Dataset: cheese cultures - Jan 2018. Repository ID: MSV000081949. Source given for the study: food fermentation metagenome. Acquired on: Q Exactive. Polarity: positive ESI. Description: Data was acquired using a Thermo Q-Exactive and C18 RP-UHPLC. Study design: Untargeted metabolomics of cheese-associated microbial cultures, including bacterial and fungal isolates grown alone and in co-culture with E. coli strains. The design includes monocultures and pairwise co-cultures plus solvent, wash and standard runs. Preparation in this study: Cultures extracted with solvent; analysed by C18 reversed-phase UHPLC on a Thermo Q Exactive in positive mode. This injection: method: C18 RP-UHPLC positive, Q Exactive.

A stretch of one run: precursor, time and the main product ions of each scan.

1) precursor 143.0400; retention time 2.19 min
strong (>30%): 120.0235 84.9597
medium (5-30%): 120.9806 102.9702 102.0129 97.0075 88.0231 79.0180 72.9373
weak (<5%): 143.0393 131.9745 125.9862 120.9647 118.9681 113.9636 90.9476 78.9970 73.9377 70.0129 60.9868 56.9652 56.9426

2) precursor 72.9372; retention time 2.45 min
strong (>30%): 72.9373 55.0547
medium (5-30%): 57.0578 56.0580 55.9348
weak (<5%): 62.9899 56.0498 53.0391

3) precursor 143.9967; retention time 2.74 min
strong (>30%): 122.0191 120.0235 84.9597
medium (5-30%): 121.9660 120.9807 102.9702 97.0076 88.0231 79.0180
weak (<5%): 143.9962 125.9862 121.0270 104.0083 102.0130 78.9971 71.9522 70.0129 60.9868 56.9652

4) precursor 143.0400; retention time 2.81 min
strong (>30%): 120.0235 84.9597 79.0179
medium (5-30%): 120.9807 113.9636 102.9701 102.0128 97.0075 88.0231 72.9373 70.0127
weak (<5%): 143.0391 131.9745 125.9857 121.0270 118.9677 114.9645 90.9476 78.9972 60.9868 56.9652 56.9426

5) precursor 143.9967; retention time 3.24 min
strong (>30%): 122.0191 120.0235 84.9597
medium (5-30%): 121.9660 120.9806 102.9702 97.0076 88.0231 79.0180
weak (<5%): 143.9966 125.9863 121.0273 104.0087 103.9555 102.0129 78.9972 71.9522 70.0128 62.9294 60.9867 56.9652

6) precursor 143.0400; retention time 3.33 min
strong (>30%): 120.0234 84.9597 79.0179
medium (5-30%): 120.9806 102.9701 102.0128 97.0075 88.0231
weak (<5%): 143.0394 125.9864 121.0267 118.9670 113.9635 78.9971 72.9372 70.0127 60.9867 60.9581 56.9652

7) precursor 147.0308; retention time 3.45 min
strong (>30%): 128.9505 124.0148 123.9642 97.0075
medium (5-30%): 147.0307 142.0252 130.0076 123.0224 122.0189 120.0235 105.9540 88.9684 88.9526 78.9971 64.9275 55.9347
weak (<5%): 130.0288 124.9744 106.9630 90.9476 70.9581 59.0496

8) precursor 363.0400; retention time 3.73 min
strong (>30%): 363.0428 353.0591 335.0478
medium (5-30%): 354.0589 323.0551 226.0500 208.0391
weak (<5%): 346.7569 317.0371 285.0655 274.3334 184.8701 84.9597

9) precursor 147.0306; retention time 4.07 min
strong (>30%): 124.0147 123.9643
medium (5-30%): 147.0308 142.0255 130.0078 128.9505 123.0225 122.0190 120.0233 97.0075 88.9523 64.9275
weak (<5%): 139.0823 123.0149 106.9626 105.9537 94.9543 92.0185 83.0127 80.9328 78.9974 64.9552

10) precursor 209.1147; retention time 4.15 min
strong (>30%): 209.1147 84.9597
medium (5-30%): 145.0004 143.9966 126.9896 125.9862 120.9807 102.9701 86.9555 85.9629
weak (<5%): 186.9651 167.0129 162.0074 149.0604 145.9924 86.9638

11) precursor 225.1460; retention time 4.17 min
strong (>30%): 225.1460 162.0072 84.9597
medium (5-30%): 180.0170 160.9868 143.9966 137.9708 119.9602 101.9497
weak (<5%): 216.9432 161.9697 160.9704 159.9695 134.0123 116.9821 113.9636 83.8806

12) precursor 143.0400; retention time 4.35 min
strong (>30%): 120.0235 88.0231 84.9597 79.0180
medium (5-30%): 102.9701 102.0129 97.0075 70.0128 60.9580 56.9652
weak (<5%): 143.0394 125.9861 121.0269 120.9806 102.0335 97.0283 91.0278 78.9971 61.0076 60.9868

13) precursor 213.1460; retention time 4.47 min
strong (>30%): 213.1454 149.9402 143.9964 88.0758 84.9596
medium (5-30%): 158.0268 148.9435 147.9904 141.0002 131.9296 125.9863 102.9702 90.9036 88.9524
weak (<5%): 167.0143 117.1048

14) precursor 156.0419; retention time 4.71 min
strong (>30%): 156.0419 131.9741 115.9639 113.9635 105.0729 72.9373 56.9652
medium (5-30%): 133.9744 133.1040 132.9758 130.0625 128.0889 116.0017 114.9651 97.9912 93.0366 92.9481 90.9475 77.0418 74.9377 74.0966 73.9378

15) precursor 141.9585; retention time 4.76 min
strong (>30%): 120.0234 88.0230 79.0179
medium (5-30%): 97.0075 70.0127 56.9652
weak (<5%): 131.9740 118.9676 113.9636 102.0338 102.0128 100.0240 97.0282 78.9970 75.0999 72.9373 61.0076 60.9580 60.0449 58.9611

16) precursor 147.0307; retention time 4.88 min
strong (>30%): 124.0147 123.9642
medium (5-30%): 147.0306 142.0257 123.0226 122.0190 105.9537 97.0072 88.9525 64.9551 64.9275
weak (<5%): 130.0074 128.9508 121.1440 120.0233 119.0854 118.1183 105.0696 104.9082 102.9893 91.0539 78.9971

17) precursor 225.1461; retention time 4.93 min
strong (>30%): 225.1462 162.0073 160.9861 143.9967 119.9603 101.9499 84.9597
medium (5-30%): 201.9920 201.9731 195.8850 180.0179 178.9978 160.9155 156.9743 153.9947 137.9708 134.0117 120.9798 116.0012 71.0494
weak (<5%): 68.0860

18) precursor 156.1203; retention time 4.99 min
strong (>30%): 115.9639 105.0729 56.9652
medium (5-30%): 133.9743 133.1041 116.0016 114.9665 113.9634 97.9911 93.0364 92.9480 87.0626 77.0418 74.9377 74.0966 72.9373
weak (<5%): 132.9754 131.9739 130.0628 128.0890 121.0679 73.9379

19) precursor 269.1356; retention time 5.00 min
strong (>30%): 269.1351
medium (5-30%): 222.9437 204.9333 197.1150
weak (<5%): 53.0464

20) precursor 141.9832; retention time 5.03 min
strong (>30%): 122.0191 120.0235 88.0231 84.9597 79.0179
medium (5-30%): 121.9660 102.9701 97.0075 70.0128 56.9652
weak (<5%): 120.9806 104.0086 103.9554 102.0129 97.0282 91.0278 81.0144 80.0159 78.9971 62.9293 60.9868 60.9580

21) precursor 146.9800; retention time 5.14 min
strong (>30%): 124.0147 123.9642
medium (5-30%): 146.9800 142.0253 123.0231 122.0189 105.9537 97.0075 64.9551 64.9275
weak (<5%): 128.9507 123.0148 119.0856 104.9082 102.9892 88.9523 83.0128 63.0906 55.9346

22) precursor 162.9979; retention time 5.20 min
strong (>30%): 140.0296 139.9819 118.0347 100.0242
medium (5-30%): 141.0506 138.0341 123.0401 122.0190 121.9576 116.9661 84.9598 82.0137 80.9452
weak (<5%): 145.0397 141.0251 140.9830 140.9726 123.0796 121.1010 121.0646 107.0849 93.0699

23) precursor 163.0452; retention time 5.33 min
strong (>30%): 140.0296 118.0347 100.0242
medium (5-30%): 163.0458 145.0647 141.0506 139.9819 138.0345 123.0401 117.0698 116.9657 82.0138
weak (<5%): 141.0247 140.9726 123.0792 122.0710 122.0189 121.9572 121.0649 105.0333 84.9598 80.9451

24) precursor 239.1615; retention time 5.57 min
strong (>30%): 239.1625 89.0597
medium (5-30%): 133.0857
weak (<5%): 99.1091 97.9010 66.0432

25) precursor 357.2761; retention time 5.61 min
strong (>30%): 357.2737
medium (5-30%): 220.9339 197.1641 195.1489 158.9633 128.1422 90.9765 85.0397
weak (<5%): 215.1752 150.8676 120.0676 107.0376 82.0704 64.0444

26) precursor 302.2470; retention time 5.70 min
strong (>30%): 302.2469 204.1743
medium (5-30%): 256.8828 237.9078 84.9597
weak (<5%): 292.1320 272.2733 255.9189 238.8712 205.1778 159.0658 143.8163 56.9742 51.9376

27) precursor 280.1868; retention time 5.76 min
strong (>30%): 280.1874
medium (5-30%): 234.9607 216.9508 84.9596 82.9449
weak (<5%): 239.9656 111.0846 67.9594

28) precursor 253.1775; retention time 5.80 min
strong (>30%): 253.1774
medium (5-30%): 116.8442
weak (<5%): 166.9545 64.9429 60.0446

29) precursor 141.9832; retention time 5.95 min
strong (>30%): 88.0231 79.0180
medium (5-30%): 120.0234 118.9673 70.0128 56.9652
weak (<5%): 113.9635 102.0337 97.0283 97.0076 72.9373 61.0076 60.9580

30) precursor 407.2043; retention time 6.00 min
strong (>30%): 407.2029
medium (5-30%): 90.9766
weak (<5%): 372.6598 109.1133 88.0429 62.9577
